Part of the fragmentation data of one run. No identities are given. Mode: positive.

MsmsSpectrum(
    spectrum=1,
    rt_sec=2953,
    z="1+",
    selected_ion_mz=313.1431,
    ions=[(54.8991,100.00),(226.1740,89.40),(139.1470,84.72),(203.0421,80.47),(91.0890,68.02),(149.0011,67.43),(81.0820,46.07),(185.1380,39.65),(92.0571,35.64),(121.1610,35.11),(56.9940,32.84),(225.1781,27.10),(93.0190,26.29),(149.9411,25.07),(69.0130,21.14),(99.0410,19.62),(159.0980,17.57),(151.0200,15.73),(95.0550,11.88),(133.1440,11.43),(226.9590,10.41),(110.8540,7.45),(117.1510,7.19),(88.1220,6.53),(227.2811,6.45),(156.9720,5.85),(186.9220,5.84),(108.8930,5.81),(101.0050,5.70),(131.1190,5.42),(300.2860,5.41),(167.0050,5.33),(146.8871,4.73),(287.2070,4.59),(102.0141,4.41),(99.9910,4.21)]
)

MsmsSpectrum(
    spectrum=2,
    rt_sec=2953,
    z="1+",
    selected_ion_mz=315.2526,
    ions=[(54.9591,100.00),(57.0120,74.80),(70.9801,64.79),(140.1680,62.50),(216.1950,54.88),(204.1330,50.05),(81.0360,44.97),(92.0631,42.09),(226.9740,41.77),(102.0741,38.13),(68.9700,33.86),(88.1161,32.67),(148.9220,30.69),(91.0920,29.17),(82.0491,28.12),(159.0061,27.78),(225.9941,25.29),(225.1521,23.08),(257.1991,22.40),(150.8870,21.81),(147.0540,21.19),(126.1271,20.08),(122.1480,18.91),(253.3201,17.52),(120.8890,17.04),(185.2271,16.47),(156.0870,16.46),(299.1430,14.95),(92.9131,14.32),(85.0020,13.48),(96.9980,13.02),(300.0771,12.99),(98.0921,12.82),(58.0031,12.45),(215.8680,12.40),(113.0310,12.16)]
)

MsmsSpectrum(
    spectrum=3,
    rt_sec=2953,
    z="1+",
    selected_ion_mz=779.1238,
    ions=[(514.0261,100.00),(88.0570,76.12),(102.1130,66.75),(581.9750,63.13),(545.8910,45.00),(719.0681,43.26),(443.7980,35.03),(544.9340,27.93),(445.0290,27.10),(549.9340,26.39),(518.0890,25.90),(386.7990,23.69),(428.8361,23.13),(471.8031,22.72),(517.7291,21.81),(512.7880,21.78),(470.8791,21.74),(387.6631,21.41),(522.9030,20.06),(517.0200,19.78),(736.5530,19.08),(567.8820,18.68),(387.2520,18.57),(608.9710,17.49),(513.3070,17.13),(540.0530,16.89),(403.7630,16.24),(445.9961,15.91),(451.0361,14.79),(402.9900,14.31),(567.2440,13.65),(555.8050,13.35),(187.0550,13.06),(353.7140,13.02),(566.9400,12.51),(374.0361,11.11)]
)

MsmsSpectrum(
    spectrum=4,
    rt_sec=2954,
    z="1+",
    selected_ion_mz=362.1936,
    ions=[(344.2700,100.00),(99.1070,76.67),(334.1651,61.27),(74.0630,57.79),(130.0641,57.13),(239.0230,54.14),(102.0040,53.65),(173.1710,42.32),(277.0451,37.43),(141.1160,37.26),(232.1001,36.38),(149.9311,35.43),(317.1660,32.92),(101.1400,32.42),(305.2010,32.22),(125.1240,29.45),(69.0110,29.29),(211.8730,25.70),(108.9670,25.64),(203.8630,24.80),(298.9590,24.27),(199.9050,21.54),(314.2540,19.21),(183.8400,19.17),(202.1670,18.97),(186.0271,18.49),(257.7730,17.96),(163.1320,17.87),(161.0500,17.83),(316.6590,17.61),(326.1400,17.39),(272.0170,17.32),(240.2191,16.96),(285.3310,16.88),(56.8901,16.74),(210.0370,16.74)]
)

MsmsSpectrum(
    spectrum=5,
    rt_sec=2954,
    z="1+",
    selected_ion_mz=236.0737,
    ions=[(218.9601,100.00),(56.9910,89.34),(180.1150,81.07),(141.0020,60.11),(94.9801,43.80),(57.9100,30.26),(102.0680,23.84),(179.0480,18.99),(58.9351,13.48),(44.9380,11.93),(194.1771,10.30),(158.9510,9.58),(73.9570,8.66),(190.0180,8.35),(104.0361,8.17),(55.9130,7.63),(148.1740,7.53),(105.0130,7.18),(89.0680,6.54),(123.0610,6.01),(208.0641,5.81),(133.1560,5.62),(122.1170,5.25),(119.0340,4.54),(218.1640,4.23)]
)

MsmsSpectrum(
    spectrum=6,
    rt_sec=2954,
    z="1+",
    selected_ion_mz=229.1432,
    ions=[(100.0471,100.00),(69.0280,15.52),(114.0981,11.61),(115.1140,8.84),(88.0650,7.41),(54.9170,6.79)]
)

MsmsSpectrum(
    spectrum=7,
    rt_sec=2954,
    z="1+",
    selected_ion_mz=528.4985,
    ions=[(102.0670,100.00),(184.0910,38.38),(104.1260,27.22),(103.0800,25.12),(511.4350,7.98)]
)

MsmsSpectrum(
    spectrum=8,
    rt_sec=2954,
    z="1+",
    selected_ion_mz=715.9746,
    ions=[(510.9160,100.00),(426.8070,94.82),(384.8030,88.38),(578.9531,72.22),(468.7340,54.54),(605.9641,54.44),(483.9221,41.36),(441.6860,40.26),(514.9241,37.65),(356.8430,36.50),(469.1440,34.35),(542.8400,29.96),(399.6610,22.01),(400.6920,21.47),(591.9730,20.63),(563.9141,19.52),(514.5350,19.27),(493.8900,14.26),(536.8090,13.77),(425.7850,13.10),(400.0420,12.45),(472.7310,11.89),(382.6730,11.54),(521.7640,11.25),(495.9380,10.58),(522.1290,9.83),(383.8620,8.62),(543.3181,8.34),(535.8201,8.01),(564.9570,7.93),(371.6561,7.74),(549.7891,7.57),(398.9100,7.37),(527.0421,6.76),(515.7980,6.69),(482.7350,6.54)]
)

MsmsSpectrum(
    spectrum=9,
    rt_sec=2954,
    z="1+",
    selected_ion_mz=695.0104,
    ions=[(239.0780,100.00),(225.0140,98.05),(221.0921,89.31),(299.0451,86.87),(295.0970,80.66),(556.0350,53.42),(149.0621,36.28),(167.0301,29.76),(368.9740,27.66),(528.9020,21.89),(369.2910,20.13),(355.1290,15.34),(429.6801,15.31),(513.8721,13.93),(313.1011,13.37),(587.9630,13.21),(72.9360,12.01),(443.8391,11.30),(471.5551,10.88),(486.8620,10.30),(227.0331,9.19),(387.7750,9.14),(430.1100,8.75),(471.9171,8.73),(527.8130,8.65),(223.1190,8.20),(285.1190,7.71),(402.7850,7.01),(386.7900,6.94),(387.3730,6.13),(555.6171,6.01),(429.0950,5.97),(513.1720,5.58),(121.0430,5.21),(591.9510,5.10),(90.9650,5.07)]
)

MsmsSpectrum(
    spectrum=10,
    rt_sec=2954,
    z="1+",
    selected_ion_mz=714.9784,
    ions=[(509.9390,100.00),(467.8730,95.85),(425.9740,85.40),(383.8020,83.35),(577.9171,55.22),(425.5080,43.65),(605.0250,36.60),(466.9050,35.01),(398.6630,34.72),(513.9630,33.47),(482.9370,31.96),(535.9280,29.59),(355.8930,29.10),(441.0210,27.83),(399.7300,26.39),(541.7880,24.54),(520.8510,21.59),(382.8481,21.07),(120.9731,20.72),(425.0130,20.31),(521.7040,18.81),(439.7440,18.24),(471.7950,16.13),(441.5340,15.71),(481.8111,15.37),(567.8810,15.34),(514.5031,13.93),(562.9040,12.23),(526.0150,12.17),(697.2310,12.16),(541.0900,11.78),(369.3480,11.45),(510.6580,11.44),(563.4500,11.22),(563.8021,10.72),(605.3940,10.68)]
)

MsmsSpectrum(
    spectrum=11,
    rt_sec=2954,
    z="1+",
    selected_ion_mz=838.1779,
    ions=[(553.1620,100.00),(184.1010,72.12),(585.1140,42.48),(551.9971,35.72),(525.8850,34.64),(584.7111,28.52),(468.8500,27.71),(358.9320,27.44),(396.7150,27.00),(557.6171,26.83),(384.6730,25.05),(757.9641,21.17),(482.5210,20.81),(526.8020,18.30),(142.1470,18.29),(358.0350,17.79),(328.1090,17.14),(484.8630,16.32),(779.4871,15.98),(268.1790,15.87),(360.9390,15.12),(600.3220,15.10),(511.2830,14.59),(156.0871,14.39),(501.1260,14.00),(716.7320,13.96),(654.5220,13.92),(382.8770,13.82),(709.3051,13.26),(620.9270,13.10),(654.1460,13.07),(527.8030,12.68),(668.5870,12.52),(780.8890,12.52),(678.1340,12.34),(357.3671,12.12)]
)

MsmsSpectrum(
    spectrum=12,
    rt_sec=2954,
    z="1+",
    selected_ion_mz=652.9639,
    ions=[(555.8190,100.00),(513.9380,90.28),(556.1740,62.45),(531.8110,42.80),(549.6921,33.96),(472.1610,31.69),(545.8990,28.96),(445.7120,27.05),(470.5600,26.54),(528.7300,26.03),(485.0271,23.73),(486.9441,20.06),(359.8411,19.84),(430.0101,19.25),(554.2050,18.88),(444.0261,18.86),(596.1290,17.94),(514.4310,16.05),(529.1340,15.87),(382.0670,15.84),(550.9220,15.37),(535.4290,15.00),(88.0971,14.82),(504.8120,14.70),(440.9560,14.32),(512.7000,14.16),(588.1160,13.27),(637.3800,12.83),(511.5480,11.64),(486.3920,11.57),(356.9720,11.52),(397.9760,11.51),(469.5640,11.44),(556.7400,11.36),(594.2770,11.22),(492.8110,10.93)]
)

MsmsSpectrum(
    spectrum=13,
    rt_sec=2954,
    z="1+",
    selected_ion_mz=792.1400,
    ions=[(549.7661,100.00),(184.0741,68.46),(314.3500,44.02),(165.0600,37.67),(315.2770,35.57),(316.2320,33.69),(552.1870,32.67),(515.0461,29.20),(270.7430,25.61),(520.4261,25.12),(652.5250,25.02),(581.8010,23.62),(247.0360,22.63),(660.3060,22.60),(355.2540,22.29),(121.1480,22.18),(452.2430,20.56),(550.7180,20.25),(534.9630,19.04),(388.0040,18.97),(314.9210,18.95),(507.9490,18.87),(636.2180,18.60),(506.8130,18.55),(775.2580,17.88),(445.4901,17.14),(620.1980,17.13),(311.3390,16.81),(750.1470,16.48),(149.8430,15.97),(522.0270,15.92),(232.8950,15.52),(685.7050,15.34),(582.1430,15.26),(158.1400,14.89),(429.4660,14.88)]
)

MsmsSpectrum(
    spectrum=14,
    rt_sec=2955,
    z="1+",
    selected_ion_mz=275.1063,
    ions=[(105.0451,100.00),(197.0610,60.92),(257.0701,43.93),(123.1110,33.57),(95.1130,31.11),(57.0480,29.44),(149.0880,22.64),(215.0100,21.52),(186.8740,15.43),(107.1120,13.46),(69.0280,13.39),(89.0740,13.16),(119.1021,12.28),(134.9350,12.05),(70.9921,11.64),(147.1451,11.53),(205.1411,10.35),(229.2071,10.07),(86.8871,10.06),(111.0730,9.95),(159.0540,9.69),(133.0601,9.68),(81.0281,9.63),(83.0810,9.49),(218.8440,9.21),(85.0301,9.00),(231.2211,8.49),(109.1431,7.92),(191.0981,7.89),(154.8650,7.72),(217.2120,7.66),(175.0380,7.27),(188.8380,7.01),(162.9090,6.93),(176.9130,6.84),(165.1030,6.48)]
)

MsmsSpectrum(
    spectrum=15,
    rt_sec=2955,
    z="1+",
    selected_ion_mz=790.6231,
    ions=[(184.0661,100.00),(185.0700,18.32),(186.0290,17.44),(86.0550,6.53)]
)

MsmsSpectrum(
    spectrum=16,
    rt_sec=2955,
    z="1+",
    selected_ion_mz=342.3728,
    ions=[(56.9410,100.00),(99.0130,85.11),(70.9471,43.97),(90.9611,34.89),(84.9630,32.86),(73.0551,29.83),(54.9360,28.32),(97.0590,26.66),(324.2900,18.96),(57.9390,17.59),(73.9710,16.03),(299.9290,14.83),(87.9790,14.18),(59.9260,14.11),(111.1400,14.07),(195.2031,12.62),(325.3240,12.23),(162.8900,12.04),(100.1150,10.97),(157.8670,10.90),(180.0110,10.14),(181.9321,10.00),(167.0781,9.74),(69.9460,9.73),(282.3010,9.61),(243.1380,9.33),(247.1870,9.19),(206.2070,8.84),(236.1950,8.83),(326.1430,8.79),(222.8361,8.77),(191.0700,8.47),(227.2310,8.31),(106.9500,8.04),(238.0651,7.76),(86.8980,7.07)]
)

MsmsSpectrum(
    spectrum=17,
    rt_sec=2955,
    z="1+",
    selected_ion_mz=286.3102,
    ions=[(56.9371,100.00),(83.0350,35.40),(85.1041,31.84),(71.0270,28.96),(88.0550,23.38),(144.9860,22.85),(269.9240,19.12),(143.1390,17.58),(226.0891,17.09),(141.9370,16.93),(110.9920,15.45),(68.9170,14.47),(108.9981,12.84),(136.1380,12.65),(139.1310,12.40),(243.8001,12.36),(143.9490,12.26),(179.9830,11.99),(135.0860,11.94),(124.9690,11.24),(80.9630,10.19),(162.9710,10.16),(97.0161,9.95),(240.0590,9.72),(99.8840,8.44),(162.0830,8.39),(267.9000,8.35),(159.9590,8.34),(72.0721,8.27),(138.0600,8.14),(241.2490,7.72),(223.0780,7.49),(79.0210,7.45),(268.8490,7.19),(101.9150,7.17),(89.0090,7.07)]
)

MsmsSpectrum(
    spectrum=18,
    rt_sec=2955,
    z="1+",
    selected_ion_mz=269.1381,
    ions=[(99.1001,100.00),(100.0800,57.67),(54.9190,47.73),(158.0910,31.08),(56.8900,20.75),(102.9130,11.37),(88.0430,9.48),(55.8900,9.47),(228.1360,7.48),(200.0880,6.68),(83.0170,5.55),(81.1150,5.41),(218.0141,5.28),(108.9760,5.04),(168.1310,4.87),(224.0131,4.51),(197.1910,4.20)]
)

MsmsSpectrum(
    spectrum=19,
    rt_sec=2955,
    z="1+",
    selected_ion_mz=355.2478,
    ions=[(284.9720,100.00),(91.0230,71.39),(72.9201,71.24),(56.9491,18.18),(268.9831,15.59),(267.1451,15.58),(249.2501,13.27),(221.1790,6.75),(100.9680,5.58),(149.1270,5.23),(277.2150,5.18)]
)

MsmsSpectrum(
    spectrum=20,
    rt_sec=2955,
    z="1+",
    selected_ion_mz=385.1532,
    ions=[(227.0670,100.00),(225.0300,42.99),(223.0570,35.30),(241.0650,34.28),(220.9880,26.56),(90.9901,25.15),(226.0670,24.58),(301.1160,22.64),(149.0371,22.53),(298.9720,20.59),(167.0421,17.69),(359.0301,16.97),(246.0760,16.06),(239.1211,15.54),(283.0391,15.12),(99.0690,14.78),(73.0361,12.24),(298.2191,11.21),(95.0520,10.74),(162.0011,10.69),(168.9960,10.68),(74.0790,10.29),(243.1560,8.89),(315.0270,8.61),(300.7800,8.55),(229.0440,8.50),(297.8810,8.50),(217.9501,8.04),(231.0390,7.29),(280.9651,7.14),(227.7651,7.08),(100.1031,6.67),(222.0500,6.29),(192.8021,6.26),(300.1190,6.03),(189.0910,6.00)]
)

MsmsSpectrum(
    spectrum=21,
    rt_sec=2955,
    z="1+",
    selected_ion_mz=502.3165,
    ions=[(88.1240,100.00),(102.0970,10.02),(291.2230,6.63),(89.0581,4.30),(445.9880,4.15)]
)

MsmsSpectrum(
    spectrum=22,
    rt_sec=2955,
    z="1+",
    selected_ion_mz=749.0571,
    ions=[(88.0891,100.00),(102.1190,23.40),(682.4690,9.69),(625.8251,7.02),(595.1680,6.65),(515.7070,6.40),(509.6141,5.92),(483.2020,5.61),(474.7870,4.91),(442.0460,4.83),(147.0480,4.79),(629.0430,4.78),(489.9940,4.57),(564.8630,4.19),(587.1960,4.04)]
)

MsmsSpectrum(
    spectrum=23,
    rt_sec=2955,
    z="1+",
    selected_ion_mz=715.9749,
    ions=[(511.8870,100.00),(469.9700,61.47),(579.9941,54.15),(427.6950,49.54),(426.7890,40.11),(607.0991,35.18),(484.9950,34.03),(523.0550,27.98),(400.8170,27.22),(515.9010,26.83),(543.9290,19.69),(357.8470,18.74),(494.8000,18.54),(537.8360,16.70),(469.0780,16.31),(400.0020,16.20),(564.6721,16.06),(565.9390,15.77),(425.9911,15.72),(428.0561,15.71),(543.6110,14.76),(442.8750,13.23),(356.7500,13.00),(441.7061,12.93),(510.9281,12.40),(355.8611,11.94),(593.1250,11.25),(383.8030,11.24),(401.9380,10.85),(483.7541,10.68),(520.7031,10.53),(536.8010,10.49),(372.8020,10.41),(565.0390,10.13),(385.0590,9.99),(430.6571,9.39)]
)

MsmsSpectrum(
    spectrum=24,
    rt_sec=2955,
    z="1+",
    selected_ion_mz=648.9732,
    ions=[(440.8720,100.00),(548.9910,80.47),(356.7050,77.44),(455.7200,62.99),(506.9920,55.42),(464.8260,54.35),(398.6540,41.41),(422.7010,37.62),(262.0540,27.25),(413.9521,26.44),(371.7280,24.04),(630.9330,23.06),(456.1021,22.75),(439.7090,22.71),(525.1160,21.68),(497.8720,21.35),(581.0110,20.58),(510.7290,19.97),(482.8690,18.88),(440.4530,18.33),(412.9701,17.92),(372.1110,16.59),(380.8271,16.27),(511.0830,16.24),(572.2380,15.25),(567.0420,15.10),(497.5251,14.79),(356.2990,14.47),(454.8060,14.28),(521.7810,14.25),(549.4550,14.09),(465.3470,13.48),(515.8410,13.18),(481.7691,12.77),(440.1360,11.94),(478.7550,11.69)]
)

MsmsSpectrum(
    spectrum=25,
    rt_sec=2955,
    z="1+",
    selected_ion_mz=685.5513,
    ions=[(570.6080,100.00),(430.1150,42.02),(359.9691,17.00),(356.0550,12.41),(355.0941,12.40),(358.9110,12.05),(73.0380,8.78),(429.3070,8.51),(225.1400,8.26),(359.2431,7.89),(239.0871,7.29),(167.0880,6.79),(428.9370,6.76),(225.9200,6.32),(221.1300,4.74),(300.1801,4.52),(667.3870,4.28),(148.8971,4.11)]
)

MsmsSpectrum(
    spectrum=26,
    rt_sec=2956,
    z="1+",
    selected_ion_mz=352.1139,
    ions=[(98.9861,100.00),(101.0450,5.62),(54.9930,5.56),(56.9330,4.14)]
)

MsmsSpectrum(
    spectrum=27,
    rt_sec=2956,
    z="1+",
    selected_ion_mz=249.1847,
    ions=[(57.0101,100.00),(80.9950,91.55),(161.9880,73.58),(119.0310,67.77),(58.9380,65.48),(232.0081,60.25),(79.0090,47.85),(42.9180,45.43),(70.9650,41.31),(208.0461,36.60),(99.0770,33.74),(118.0080,33.06),(190.1430,32.42),(204.1671,32.20),(161.1300,31.84),(108.9300,29.93),(87.9941,26.83),(149.1380,24.58),(194.0150,21.59),(121.9871,21.39),(191.8351,21.07),(84.0250,19.40),(105.0470,18.91),(83.1040,18.44),(164.0321,16.64),(215.0380,15.04),(116.0220,14.95),(131.9980,14.50),(233.1491,14.48),(96.1160,13.73),(103.8660,13.55),(86.9100,13.18),(91.0790,13.13),(127.8480,12.73),(148.1761,12.65),(57.9020,12.61)]
)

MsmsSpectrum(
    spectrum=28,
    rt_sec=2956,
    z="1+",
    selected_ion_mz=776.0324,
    ions=[(511.0500,100.00),(468.9110,75.73),(715.9750,69.48),(578.8950,59.38),(542.9490,58.59),(514.8010,52.25),(606.0040,43.51),(384.8191,41.72),(441.7550,39.60),(483.8740,35.13),(427.0001,32.06),(526.8930,30.27),(591.8461,25.05),(553.0550,22.17),(400.7930,20.29),(610.7401,15.87),(315.3021,15.59),(399.6760,13.56),(495.9431,12.20),(315.9160,11.65),(516.0110,11.51),(442.7241,10.76),(316.3371,10.68),(521.8740,10.66),(472.4980,10.63),(484.6670,10.10),(483.5461,9.67),(538.0081,9.50),(510.0510,9.18),(467.7880,8.85),(356.9920,8.52),(472.9141,8.17),(592.1660,8.04),(549.8901,6.85),(443.3411,6.71),(495.1390,6.67)]
)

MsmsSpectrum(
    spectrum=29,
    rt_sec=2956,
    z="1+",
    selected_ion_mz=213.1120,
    ions=[(56.9550,100.00),(69.0860,90.10),(54.9940,58.21),(99.0850,47.80),(111.0131,42.82),(156.8781,42.12),(170.9980,41.64),(97.0391,33.78),(139.1170,33.02),(81.0740,31.58),(82.9680,29.26),(94.9720,27.51),(143.1770,27.01),(135.1000,24.90),(141.0990,22.90),(148.9780,22.23),(195.1511,22.09),(71.0721,20.29),(85.0270,19.33),(104.9340,19.29),(72.9230,18.87),(121.1130,18.72),(166.9370,17.74),(125.0521,17.10),(136.9001,16.04),(127.0491,15.97),(153.0761,15.59),(125.9620,15.35),(107.0770,14.24),(95.9461,13.34),(184.9590,13.05),(67.0681,13.02),(141.9860,12.06),(156.0130,10.73),(131.1311,8.14),(89.0771,7.66)]
)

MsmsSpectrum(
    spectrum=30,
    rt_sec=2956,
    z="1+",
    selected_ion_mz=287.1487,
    ions=[(98.9780,100.00),(111.1230,44.92),(69.0720,38.87),(54.9870,28.64),(117.0390,16.35),(149.0820,15.88),(56.9840,15.78),(160.9230,15.47),(95.1251,14.88),(227.1721,14.23),(134.9870,14.10),(109.1390,12.93),(72.9020,12.10),(124.9621,11.69),(147.0740,11.55),(81.0001,10.94),(71.0210,10.31),(97.0800,10.20),(133.0280,9.57),(171.0230,9.53),(162.9280,9.34),(144.9730,8.78),(269.1581,8.67),(244.9430,8.53),(123.1020,8.09),(191.0921,8.06),(85.0380,7.71),(270.9611,7.66),(176.8100,6.90),(173.0711,6.84),(268.7821,6.47),(119.1461,6.37),(201.0830,6.36),(113.0501,6.25),(208.9951,5.14),(92.9941,4.97)]
)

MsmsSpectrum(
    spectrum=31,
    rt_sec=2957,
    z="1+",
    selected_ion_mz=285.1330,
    ions=[(143.9651,100.00),(142.0030,76.43),(143.0551,62.39),(98.9100,60.83),(87.9540,57.66),(56.9350,57.55),(54.9600,51.59),(269.0360,34.07),(124.9750,30.10),(71.0540,26.18),(62.9141,24.19),(88.9910,21.91),(160.9340,21.15),(121.0700,18.23),(155.1600,15.58),(96.9840,15.45),(173.0141,14.82),(242.9931,14.24),(109.0781,13.97),(267.0680,13.74),(69.0700,13.60),(82.9671,13.05),(122.9861,10.84),(225.0360,10.62),(256.9561,10.60),(270.9460,10.08),(197.1260,9.53),(140.9101,9.40),(111.1020,9.34),(268.1390,9.23),(81.0420,9.08),(186.9390,8.16),(105.0071,7.85),(145.0180,7.35),(103.1271,7.28),(243.3020,7.26)]
)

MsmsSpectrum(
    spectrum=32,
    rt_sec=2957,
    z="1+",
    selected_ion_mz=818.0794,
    ions=[(183.9590,100.00),(552.8300,83.94),(553.1470,65.09),(400.8201,59.62),(526.9140,54.00),(618.1880,38.94),(576.2490,36.77),(525.8510,35.21),(484.7261,32.25),(510.9690,32.13),(468.9800,31.91),(356.7080,31.42),(495.8280,27.37),(399.6850,26.39),(441.7370,25.37),(358.8781,24.34),(483.8020,23.93),(538.2200,21.88),(496.2650,18.81),(517.1100,18.15),(442.7910,17.38),(284.7290,16.86),(523.7770,16.55),(186.0320,16.46),(781.7090,15.98),(757.7170,15.73),(580.7270,15.22),(400.0350,14.97),(425.1081,14.62),(636.4820,14.33),(629.1140,14.26),(469.4560,13.05),(524.2271,12.85),(95.0650,12.38),(398.7740,12.37),(503.0010,12.30)]
)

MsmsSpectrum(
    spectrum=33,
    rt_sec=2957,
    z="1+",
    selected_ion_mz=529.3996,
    ions=[(102.0991,100.00),(184.0311,50.54),(529.3990,46.14),(103.0670,26.27),(511.1901,5.29)]
)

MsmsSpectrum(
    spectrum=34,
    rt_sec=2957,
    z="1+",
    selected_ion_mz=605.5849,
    ions=[(605.5861,100.00),(570.6721,59.47),(299.2290,55.57),(346.3031,40.43),(94.9950,25.61),(563.8490,14.28),(111.0821,14.04),(71.0160,12.63),(96.9740,11.96),(83.0400,10.93),(123.1591,10.48),(500.2111,10.33),(66.9251,9.88),(415.7810,9.83),(541.9200,8.62),(457.6730,7.42),(476.3430,6.01),(69.0740,5.87),(402.7761,5.78),(225.2211,5.60),(85.0461,5.49),(569.7831,5.49),(107.1291,4.55),(438.4650,4.39),(527.0050,4.28),(434.8100,4.10),(204.8961,3.83),(477.7920,3.81),(135.9210,3.68),(480.1320,3.62),(189.9430,3.54),(247.1890,3.48),(587.5500,3.42),(521.8470,3.29),(495.0351,3.24),(347.8470,3.23)]
)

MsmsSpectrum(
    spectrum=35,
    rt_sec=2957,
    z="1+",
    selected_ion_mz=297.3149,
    ions=[(226.9330,100.00),(54.9771,63.38),(225.1010,38.48),(81.0530,29.61),(56.8991,25.71),(70.9430,23.46),(91.0030,20.28),(68.9660,19.84),(73.0450,18.08),(226.0140,17.33),(283.2120,15.71),(97.0870,15.66),(93.0531,13.78),(133.1531,12.63),(85.0760,11.47),(228.8240,11.16),(83.0290,9.47),(282.8780,9.38),(122.9971,8.02),(281.1580,7.23),(75.0720,7.21),(99.0250,6.59),(229.1890,6.44),(121.1161,6.42),(199.0881,6.27),(111.0981,5.86),(109.0300,5.56),(181.0671,5.53),(79.0130,4.97),(135.0820,4.92),(58.9981,4.49),(279.2040,4.44),(86.9700,4.38),(107.1030,4.26)]
)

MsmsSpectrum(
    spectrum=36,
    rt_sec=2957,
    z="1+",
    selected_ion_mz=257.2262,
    ions=[(57.0220,100.00),(142.0910,49.71),(197.0720,45.55),(71.0540,41.85),(95.1070,38.79),(141.1340,36.23),(239.0950,32.86),(182.9690,32.39),(108.0211,31.91),(54.9121,29.90),(85.0600,29.66),(81.0341,28.25),(69.0771,28.20),(175.0520,27.63),(103.1010,23.32),(229.0441,21.39),(109.1401,18.70),(107.0090,17.40),(147.0870,15.24),(89.1090,15.19),(143.0031,14.59),(122.9781,14.42),(97.0831,14.16),(160.9740,13.80),(144.8660,13.79),(159.0681,13.40),(133.1550,13.15),(145.1800,13.09),(99.0170,13.03),(91.0720,11.95),(200.9430,11.65),(162.9900,11.30),(138.9791,10.93),(171.0690,10.40),(113.0490,10.35),(155.0020,9.48)]
)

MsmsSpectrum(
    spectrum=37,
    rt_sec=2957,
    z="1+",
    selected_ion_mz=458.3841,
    ions=[(88.0850,100.00),(127.1510,44.34),(102.1130,32.50),(308.0420,30.54),(202.8970,26.64),(315.2450,16.60),(308.3420,14.62),(74.0741,14.37),(87.0410,13.37),(275.9081,9.30),(312.0030,8.76),(405.4210,8.75),(355.1120,6.72),(311.3521,6.59),(111.1341,6.56),(361.2690,6.44),(412.4430,6.40),(180.8610,6.32),(193.9600,6.00),(388.2770,5.94),(402.1310,5.40),(337.0680,5.38),(359.0080,5.22),(357.3410,5.20),(85.1130,4.86),(199.0110,4.63),(83.1200,4.39),(386.7770,4.06)]
)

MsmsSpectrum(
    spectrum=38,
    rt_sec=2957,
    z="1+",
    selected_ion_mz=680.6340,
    ions=[(607.4191,100.00),(556.8580,69.85),(551.2850,66.70),(551.6590,57.00),(662.7510,55.80),(388.8121,53.06),(495.4340,50.91),(102.0290,50.74),(472.8401,44.69),(663.3600,37.69),(437.2490,29.90),(530.0140,27.31),(511.9951,21.90),(514.8070,21.54),(430.6731,20.43),(325.7811,20.13),(184.2201,19.50),(164.9090,18.92),(369.0810,18.40),(580.2130,18.00),(663.7210,17.46),(398.8350,16.98),(472.1070,15.93),(90.9200,14.05),(389.1551,14.03),(553.3541,13.63),(563.4150,13.21),(386.6571,12.43),(607.7740,11.94),(444.9261,11.39),(530.6151,11.22),(383.3430,11.20),(309.2650,11.15),(452.4540,10.97),(403.8210,10.92),(664.1700,10.59)]
)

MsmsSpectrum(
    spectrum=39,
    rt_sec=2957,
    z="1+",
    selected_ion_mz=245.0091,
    ions=[(83.1131,100.00),(55.0031,61.18),(72.9550,20.03),(216.0571,4.27)]
)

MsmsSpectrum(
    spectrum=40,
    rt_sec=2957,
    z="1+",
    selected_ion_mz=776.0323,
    ions=[(512.9540,100.00),(718.0100,79.83),(544.8760,79.15),(428.8590,75.63),(580.9330,69.19),(516.8091,49.68),(470.8481,45.19),(102.0751,42.85),(386.9880,37.84),(88.0800,37.33),(485.8260,34.79),(608.0170,33.86),(566.8730,28.17),(443.8920,24.37),(566.0270,21.96),(553.6690,20.04),(516.3141,18.43),(481.8661,18.32),(497.9311,16.99),(554.9261,16.83),(608.3570,16.16),(358.8050,15.39),(515.6510,15.01),(526.8320,14.87),(593.6430,14.73),(555.4161,14.28),(374.3721,14.17),(567.4501,13.87),(469.8470,13.61),(401.7021,12.79),(428.2770,11.96),(548.9850,10.98),(442.7120,10.60),(491.5440,10.47),(400.8690,10.36),(550.0430,10.30)]
)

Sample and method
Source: Homo sapiens
Instrument: Orbitrap Eclipse
Method: MS/MS in quadrupole linear ion trap
Material: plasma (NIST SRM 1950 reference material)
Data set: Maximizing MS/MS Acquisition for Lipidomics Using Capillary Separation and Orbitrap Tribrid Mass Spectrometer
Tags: lipidomics, nanoLC, tribrid instrument
